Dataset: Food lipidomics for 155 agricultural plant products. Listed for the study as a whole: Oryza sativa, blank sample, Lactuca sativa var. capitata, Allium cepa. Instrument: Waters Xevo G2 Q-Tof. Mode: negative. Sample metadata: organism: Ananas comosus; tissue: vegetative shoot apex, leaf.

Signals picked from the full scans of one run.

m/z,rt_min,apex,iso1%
324.711,9.90,2.2e2,-
199.803,9.90,5.6e2,-
116.928,9.90,5.1e2,-
133.018,9.90,3.0e2,-
159.975,9.91,2.7e2,-
148.052,9.91,2.1e2,-
293.176,9.91,2.0e2,-
699.494,9.91,8.2e2,-
130.042,9.91,2.7e2,-
146.964,9.92,5.1e2,-
136.053,9.92,2.1e2,-
736.471,9.92,2.0e2,-
255.820,9.92,2.4e2,-
324.716,9.92,2.2e2,-
134.895,9.92,1.9e2,-
219.849,9.92,5.5e2,-
300.195,9.92,4.4e2,-
115.920,9.93,2.1e2,-
133.013,9.93,4.2e2,-
300.204,9.93,2.8e2,-
261.893,9.93,1.9e2,-
109.038,9.94,4.1e2,-
133.007,9.94,2.0e2,-
144.882,9.95,4.9e2,-
111.010,9.95,2.3e2,-
817.801,9.97,7.5e2,-
670.453,9.97,3.2e2,-
818.827,9.97,2.6e2,-
101.935,9.97,3.4e2,-
134.037,9.97,2.6e2,-
699.500,9.98,6.2e2,-
695.469,9.98,5.4e2,-
102.930,9.98,2.0e2,-
299.199,9.99,8.7e2,-
197.807,9.99,7.6e2,-
199.808,9.99,3.1e2,-
180.861,10.00,3.4e2,-
818.808,10.00,3.3e2,-
322.719,10.01,5.6e2,-
300.205,10.01,3.0e2,-
142.881,10.01,4.4e2,-
672.468,10.01,3.4e2,-
130.043,10.02,2.8e2,-
219.847,10.02,5.0e2,-
231.934,10.02,2.2e2,-
199.803,10.02,4.2e2,-
221.840,10.02,4.0e2,-
133.016,10.03,4.6e2,-
146.963,10.03,5.5e2,-
696.457,10.03,2.6e2,-
122.036,10.03,2.5e2,-
324.713,10.04,2.2e2,-
137.035,10.05,4.3e2,-
204.938,10.05,2.5e2,-
119.025,10.05,2.2e2,-
106.038,10.05,2.3e2,-
115.920,10.05,2.1e2,-
318.717,10.05,2.2e2,-
144.879,10.06,7.0e2,-
133.011,10.06,4.4e2,-
121.043,10.06,4.2e2,-
142.886,10.07,3.7e2,-
201.955,10.07,2.1e2,-
146.966,10.07,5.6e2,-
284.759,10.07,2.3e2,-
485.285,10.07,3.2e2,-
115.002,10.07,3.0e2,-
696.477,10.07,1.9e2,-
673.488,10.08,5.0e2,-
199.806,10.08,3.1e2,-
672.460,10.09,6.4e2,-
195.813,10.09,5.5e2,-
123.048,10.09,3.9e2,-
187.944,10.09,2.6e2,-
697.481,10.10,4.8e2,-
199.803,10.10,8.4e2,-
134.039,10.10,2.0e2,-
119.945,10.11,2.0e2,-
696.459,10.11,4.1e2,-
736.475,10.11,3.6e2,-
138.016,10.11,3.1e2,-
320.714,10.12,5.5e2,-
101.933,10.12,3.2e2,-
695.454,10.13,7.7e2,-
144.881,10.13,5.0e2,-
322.719,10.13,5.5e2,-
106.041,10.13,3.4e2,-
159.977,10.14,2.8e2,-
697.495,10.14,6.6e2,-
146.965,10.14,4.8e2,-
243.952,10.14,4.1e2,-
195.814,10.15,5.8e2,-
699.508,10.15,4.1e2,-
187.942,10.15,3.6e2,-
698.493,10.16,2.5e2,-
180.862,10.16,2.1e2,-
322.713,10.17,7.4e2,-
142.882,10.17,4.2e2,-
758.464,10.17,4.1e2,-
137.034,10.18,2.6e2,-
